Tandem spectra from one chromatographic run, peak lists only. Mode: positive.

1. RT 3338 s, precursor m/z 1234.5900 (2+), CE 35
1777.418 783
1864.036 190
1897.986 390
1907.957 194
1915.288 243
1942.034 962
1944.039 149
1962.104 278
1972.029 549
1973.001 657
1983.124 999
1990.557 230
1993.035 218
1996.246 513

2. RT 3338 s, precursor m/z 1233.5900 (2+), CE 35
1885.983 146
1902.917 644
1910.089 173
1913.101 225
1919.284 449
1929.010 207
1939.472 324
1946.365 999
1957.408 351
1968.454 240
1973.971 676
1977.243 127
1980.566 383
1987.911 411

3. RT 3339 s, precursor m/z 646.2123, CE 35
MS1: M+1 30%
214.019 456
215.160 355
271.120 947
272.101 999
273.115 384
340.168 271
341.142 344
342.166 252
359.148 214
376.148 295
377.164 437
612.271 491
629.341 225
630.291 690

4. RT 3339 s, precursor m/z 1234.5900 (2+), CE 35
1766.891 173
1908.655 999
1918.893 159
1933.163 240
1945.201 310
1953.173 159
1954.178 675
1965.006 206
1976.416 483
1978.360 158
1985.746 228
1986.391 346
1989.026 243
1995.433 612

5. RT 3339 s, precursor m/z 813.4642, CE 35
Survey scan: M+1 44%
439.219 480
440.247 206
458.288 350
597.195 317
598.085 385
611.476 230
615.590 226
649.464 379
667.511 209
671.180 327
683.586 773
699.476 999
778.494 216
793.390 273

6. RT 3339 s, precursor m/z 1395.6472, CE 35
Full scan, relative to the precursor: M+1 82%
402.334 139
515.550 245
755.543 331
911.288 999
983.967 361
1048.461 349
1124.429 561
1208.544 257
1248.474 187
1259.361 543

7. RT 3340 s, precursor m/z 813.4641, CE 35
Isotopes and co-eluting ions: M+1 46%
421.356 249
439.331 719
440.337 359
457.385 965
458.366 270
586.370 193
597.430 594
598.399 246
615.214 999
616.365 894
632.958 369
699.337 467
738.595 294
792.476 238

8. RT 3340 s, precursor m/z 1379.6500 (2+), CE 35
1870.300 136
1911.057 194
1922.045 144
1930.429 315
1934.698 132
1944.402 707
1951.497 183
1961.917 210
1973.179 163
1977.655 321
1989.371 134
1991.337 802
1992.458 336
1998.385 999

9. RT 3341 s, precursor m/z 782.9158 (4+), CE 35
651.420 339
1781.857 434
1887.128 123
1919.677 101
1925.747 119
1947.100 257
1948.767 278
1968.005 999
1968.783 204
1978.323 487
1981.461 109
1988.016 256
1991.816 192
1997.561 496

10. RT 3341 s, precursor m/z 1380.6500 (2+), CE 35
1845.585 382
1862.405 221
1880.017 375
1925.322 555
1927.949 140
1933.002 626
1934.684 286
1962.217 232
1964.053 123
1980.453 809
1981.479 999
1990.123 805
1990.947 135
1998.690 126

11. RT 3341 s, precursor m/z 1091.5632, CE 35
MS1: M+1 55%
458.265 416
513.555 288
518.547 463
696.459 347
700.769 279
864.692 420
905.239 343
962.605 268
979.012 428
1040.273 999
1047.747 305
1062.530 736
1063.919 571
1072.847 791

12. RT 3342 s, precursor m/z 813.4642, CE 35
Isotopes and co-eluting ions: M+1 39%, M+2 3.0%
442.403 289
536.379 262
584.265 280
615.337 356
682.351 999
696.692 352
698.286 273
738.414 372
765.273 264
767.871 622
770.524 279
796.617 394
800.341 250
804.595 340

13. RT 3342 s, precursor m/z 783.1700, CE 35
439.262 116
537.163 137
538.359 218
552.300 278
616.317 155
617.303 145
623.037 132
651.448 999
663.361 132
672.385 907
673.201 147
733.269 144
764.490 227
765.577 167

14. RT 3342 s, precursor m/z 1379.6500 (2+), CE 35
1913.496 195
1923.258 508
1925.632 172
1937.646 249
1975.299 472
1976.772 999
1981.550 230
1985.086 666
1985.740 152
1987.920 295
1989.486 760
1990.538 821
1998.233 218
1998.846 914

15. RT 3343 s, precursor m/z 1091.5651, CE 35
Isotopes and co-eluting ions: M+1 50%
418.259 244
842.172 249
871.317 274
905.326 260
940.786 303
950.214 286
975.593 254
1018.138 224
1019.635 806
1024.993 277
1042.238 565
1062.279 999
1066.741 483
1078.135 504

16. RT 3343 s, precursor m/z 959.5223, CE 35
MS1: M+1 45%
322.270 651
547.184 687
638.625 552
687.505 788
747.724 579
781.478 562
810.615 893
853.738 569
864.049 752
888.840 830
914.024 678
930.948 581
940.752 999
947.586 909

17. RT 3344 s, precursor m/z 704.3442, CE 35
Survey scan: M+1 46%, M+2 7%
263.171 965
295.054 66
397.203 152
410.279 999
442.177 284
460.308 61
538.220 42
539.329 125
572.211 60
573.311 87
589.302 49
686.367 177

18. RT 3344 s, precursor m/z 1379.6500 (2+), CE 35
1887.432 368
1926.185 167
1931.681 162
1943.191 120
1949.401 134
1955.565 158
1962.237 108
1966.474 108
1973.075 110
1975.731 239
1982.186 456
1984.621 485
1996.223 999
1998.088 114

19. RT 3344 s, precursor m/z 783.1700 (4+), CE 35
651.306 416
672.481 748
819.951 758
972.825 491
1172.908 754
1229.340 505
1903.214 995
1944.160 609
1959.601 496
1963.988 999
1974.314 336
1975.463 458
1977.373 402
1989.913 651

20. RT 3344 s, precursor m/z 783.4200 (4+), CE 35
651.382 243
1885.589 405
1889.669 273
1895.375 214
1898.305 198
1915.519 650
1931.332 627
1956.136 889
1966.574 242
1974.539 523
1975.523 761
1986.981 305
1988.344 999
1993.775 497

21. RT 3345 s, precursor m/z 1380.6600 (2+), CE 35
1854.647 83
1873.939 108
1883.084 154
1936.572 112
1943.287 207
1953.665 104
1956.178 259
1972.121 78
1978.564 311
1979.238 151
1984.361 999
1986.954 106
1997.892 185
1999.371 107

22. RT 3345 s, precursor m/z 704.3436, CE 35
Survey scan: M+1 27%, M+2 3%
263.114 935
295.124 137
397.214 119
410.228 999
442.187 300
511.297 47
539.245 161
573.289 41
686.410 159

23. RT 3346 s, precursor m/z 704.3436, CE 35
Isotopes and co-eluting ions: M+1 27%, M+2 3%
245.131 44
263.140 962
264.175 97
295.105 98
397.134 86
410.259 999
411.327 148
442.171 312
443.288 128
539.301 143
686.317 115
687.351 59

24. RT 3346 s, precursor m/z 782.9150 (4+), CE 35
651.398 300
819.895 224
972.911 148
1173.259 165
1229.599 232
1887.241 137
1911.042 999
1916.937 138
1942.638 167
1946.027 206
1960.712 269
1982.692 365
1991.874 835
1998.556 258

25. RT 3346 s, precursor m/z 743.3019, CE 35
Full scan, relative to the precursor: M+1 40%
415.671 135
465.238 140
512.421 141
556.539 140
562.278 228
595.373 125
596.311 196
597.379 125
611.589 999
612.359 350
692.625 234
697.326 203
699.458 260
700.498 100

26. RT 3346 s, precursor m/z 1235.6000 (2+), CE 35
1178.665 152
1882.842 239
1898.615 109
1913.777 145
1927.409 408
1941.904 999
1974.695 340
1975.468 135
1980.891 108
1987.135 458
1988.963 127
1992.497 610
1993.552 336
1997.981 612

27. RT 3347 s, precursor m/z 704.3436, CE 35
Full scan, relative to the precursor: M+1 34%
263.104 858
295.005 99
397.163 108
410.230 999
442.178 268
539.235 140
686.392 121

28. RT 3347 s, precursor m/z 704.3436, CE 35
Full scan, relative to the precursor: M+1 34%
263.096 975
264.201 110
295.076 126
397.134 98
410.243 999
411.246 220
442.152 344
443.243 105
539.254 132
540.354 45
686.305 114
687.393 44

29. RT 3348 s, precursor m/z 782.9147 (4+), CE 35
651.431 139
1867.800 210
1917.799 240
1919.950 382
1922.738 250
1947.428 136
1951.154 135
1952.943 999
1986.427 278
1987.737 267
1990.839 561
1992.728 125
1997.214 179
1998.552 753

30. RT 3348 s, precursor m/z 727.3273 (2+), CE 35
561.350 474
568.126 357
579.224 767
580.484 999
612.094 388
659.910 360
661.655 389
670.988 388
683.032 679
694.377 448
701.152 464
718.043 490
820.051 365
848.550 398

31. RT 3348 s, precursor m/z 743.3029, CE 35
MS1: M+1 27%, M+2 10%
326.381 450
340.077 320
351.147 999
464.488 438
498.316 317
526.085 493
529.520 841
565.262 520
595.147 679
596.500 878
611.786 338
656.820 446
672.439 439
715.050 310

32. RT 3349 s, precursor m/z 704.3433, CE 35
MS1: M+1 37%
263.129 973
264.203 110
295.043 107
397.147 95
410.219 999
411.310 196
442.129 304
443.150 101
539.245 160
540.368 44
686.245 98

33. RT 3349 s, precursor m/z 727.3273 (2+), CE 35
562.576 108
579.335 999
580.462 574
594.679 121
595.387 116
604.430 121
681.734 134
689.122 251
709.369 134
717.612 149
810.671 100
920.613 116
945.520 116
967.518 176

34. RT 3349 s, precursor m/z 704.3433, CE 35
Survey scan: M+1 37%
263.074 999
264.113 673
265.181 159
295.001 143
410.261 512
411.260 936
412.211 451
442.143 136
443.199 413
444.302 228
540.288 177
541.348 138
687.343 120
688.339 154

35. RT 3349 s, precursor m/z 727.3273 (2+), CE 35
347.744 216
482.876 203
562.361 200
579.186 432
580.410 999
581.493 342
595.290 127
596.447 133
614.401 332
633.732 163
670.242 332
685.392 134
709.492 334
977.782 170

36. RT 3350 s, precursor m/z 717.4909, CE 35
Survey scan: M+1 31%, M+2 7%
326.069 130
411.286 112
439.268 557
453.302 73
473.158 325
487.332 105
524.306 103
541.408 62
552.359 983
558.497 126
585.670 101
586.340 999
600.398 86
699.543 242

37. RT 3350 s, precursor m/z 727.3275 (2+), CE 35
483.309 132
500.115 103
561.443 126
579.298 999
580.445 327
587.526 107
596.363 156
609.918 113
611.759 166
686.816 123
705.333 108
708.673 211
849.301 131
905.996 133

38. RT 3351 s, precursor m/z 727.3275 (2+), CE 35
436.469 89
437.384 141
449.453 76
464.267 99
482.373 132
579.450 382
580.403 999
581.498 140
683.235 120
700.395 70
709.330 72
710.411 132
716.079 154
888.913 124

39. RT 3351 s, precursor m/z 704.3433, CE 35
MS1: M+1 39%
263.107 940
264.132 670
265.238 99
294.978 91
296.053 122
410.250 701
411.242 999
412.247 258
442.287 191
443.216 403
444.163 135
540.254 161
687.392 181
688.444 114

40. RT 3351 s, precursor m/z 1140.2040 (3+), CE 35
933.339 432
1116.428 508
1125.786 422
1151.528 697
1412.688 430
1470.304 826
1471.101 678
1818.801 841
1845.992 610
1931.830 488
1940.354 473
1965.941 999
1984.126 508
1996.588 618

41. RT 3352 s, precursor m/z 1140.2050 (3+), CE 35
1151.543 131
1930.439 142
1942.407 185
1944.323 122
1946.435 999
1956.597 71
1970.523 345
1973.537 110
1983.828 294
1989.989 207
1995.207 78
1996.020 144
1998.992 245
1999.837 96

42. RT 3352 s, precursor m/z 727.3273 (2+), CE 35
562.307 284
579.423 363
580.476 957
581.517 304
671.983 402
691.412 318
709.379 999
710.461 775
718.408 415
822.809 274
828.150 353
887.975 341
888.708 479
961.113 276

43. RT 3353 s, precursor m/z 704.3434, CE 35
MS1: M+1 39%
263.136 999
264.130 600
295.015 102
296.035 84
397.210 57
398.261 108
410.226 667
411.249 933
412.312 173
442.152 162
443.153 335
539.225 55
540.266 159
687.380 182

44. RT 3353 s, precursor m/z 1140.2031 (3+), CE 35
933.344 307
1109.907 222
1116.731 229
1125.725 303
1151.521 309
1420.573 185
1470.733 373
1911.174 803
1937.149 240
1945.432 393
1955.656 177
1974.082 264
1990.768 819
1999.813 999

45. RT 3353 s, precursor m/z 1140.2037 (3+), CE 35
933.422 144
1151.721 122
1470.099 149
1934.630 141
1940.503 311
1947.530 112
1961.914 134
1975.608 761
1978.980 999
1983.900 198
1985.244 150
1992.496 161
1994.596 312
1999.640 236

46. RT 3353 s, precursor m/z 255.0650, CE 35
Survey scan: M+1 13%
136.921 486
144.973 84
171.101 44
185.075 63
199.045 999
200.078 120
227.054 763
228.165 62
237.089 250

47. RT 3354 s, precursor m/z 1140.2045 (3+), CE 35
1125.323 311
1151.528 353
1470.856 392
1911.309 317
1923.337 301
1946.470 830
1950.071 999
1976.093 249
1982.028 413
1987.970 275
1989.283 638
1992.112 446
1994.709 750
1997.490 335

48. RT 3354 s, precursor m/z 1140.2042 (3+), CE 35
818.339 41
933.360 80
1151.745 44
1470.314 52
1863.912 85
1901.764 66
1918.123 42
1931.358 58
1938.681 46
1961.450 44
1970.547 51
1981.575 999
1982.430 76
1983.783 93

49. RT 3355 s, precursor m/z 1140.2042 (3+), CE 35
933.305 480
1100.884 522
1116.851 463
1125.669 803
1151.587 744
1470.776 999
1595.361 397
1604.161 417
1891.291 555
1921.533 648
1926.046 757
1932.418 441
1958.112 478
1964.306 896

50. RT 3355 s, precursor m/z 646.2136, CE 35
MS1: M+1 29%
214.080 307
232.060 137
271.124 999
272.084 475
340.068 398
341.099 160
358.041 295
359.104 179
376.094 454
377.149 212
610.328 192
611.294 214
628.302 264
629.291 442

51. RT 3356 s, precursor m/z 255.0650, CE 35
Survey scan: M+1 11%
133.026 54
136.948 526
138.015 41
145.041 91
153.105 43
157.047 51
185.041 84
199.099 999
200.104 108
209.158 76
227.064 625
237.001 239

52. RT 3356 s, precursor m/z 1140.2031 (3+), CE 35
1125.287 478
1151.568 741
1470.405 999
1471.375 559
1840.720 645
1921.947 579
1933.154 615
1944.863 860
1947.387 655
1962.055 648
1979.780 783
1983.987 707
1997.821 513
1998.968 713

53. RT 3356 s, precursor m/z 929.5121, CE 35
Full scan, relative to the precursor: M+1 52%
564.247 477
628.515 759
770.600 441
797.837 600
798.594 999
808.839 407
812.177 495
814.586 914
815.547 822
830.347 460
833.349 714
860.158 440
883.904 515
911.387 763

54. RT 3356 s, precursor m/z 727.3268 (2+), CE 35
562.346 152
579.415 210
580.426 999
581.375 431
609.340 140
613.240 115
628.415 93
709.813 178
710.421 130
716.852 131
769.204 99
798.240 134
932.415 97
1011.793 94

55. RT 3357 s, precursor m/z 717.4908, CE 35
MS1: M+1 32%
326.282 59
392.161 60
411.267 58
439.202 269
473.155 274
487.237 88
505.220 46
552.268 236
558.434 115
586.285 999
600.396 77
699.403 169

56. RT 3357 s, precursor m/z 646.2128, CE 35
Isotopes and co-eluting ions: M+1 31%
213.991 305
232.105 166
271.078 999
313.106 146
322.100 72
330.195 45
340.091 387
358.161 294
376.194 538
379.143 85
415.189 47
592.264 47
610.233 195
628.118 407

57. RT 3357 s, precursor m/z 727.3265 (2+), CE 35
483.360 108
525.430 148
579.338 305
580.372 999
581.498 284
596.464 93
597.378 121
614.740 117
662.529 114
689.479 128
700.450 146
708.930 112
782.313 105
952.292 118

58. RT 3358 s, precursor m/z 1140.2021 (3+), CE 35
1125.633 393
1151.625 289
1412.752 257
1470.883 302
1863.102 297
1903.359 231
1919.746 370
1947.724 999
1948.921 290
1975.215 549
1983.352 527
1991.554 286
1996.243 449
1997.192 310

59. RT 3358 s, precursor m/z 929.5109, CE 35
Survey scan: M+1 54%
342.343 776
430.290 361
669.303 356
715.889 447
732.933 334
763.756 386
778.631 473
798.407 999
815.672 415
829.628 654
838.771 456
862.778 537
867.509 979
882.226 824

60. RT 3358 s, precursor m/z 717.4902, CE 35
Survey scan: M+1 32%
326.070 70
411.337 63
439.200 200
473.231 205
487.257 63
505.251 41
552.397 171
558.357 128
586.272 999
600.416 64
699.503 145

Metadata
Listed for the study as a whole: food metagenome, blank sample
Instrument: LTQ-FT (Thermo Fisher Scientific)
Sample: food: Natto; organism: food metagenome
Dataset: Untargeted metabolome analysis of foods using LC-MS (1)
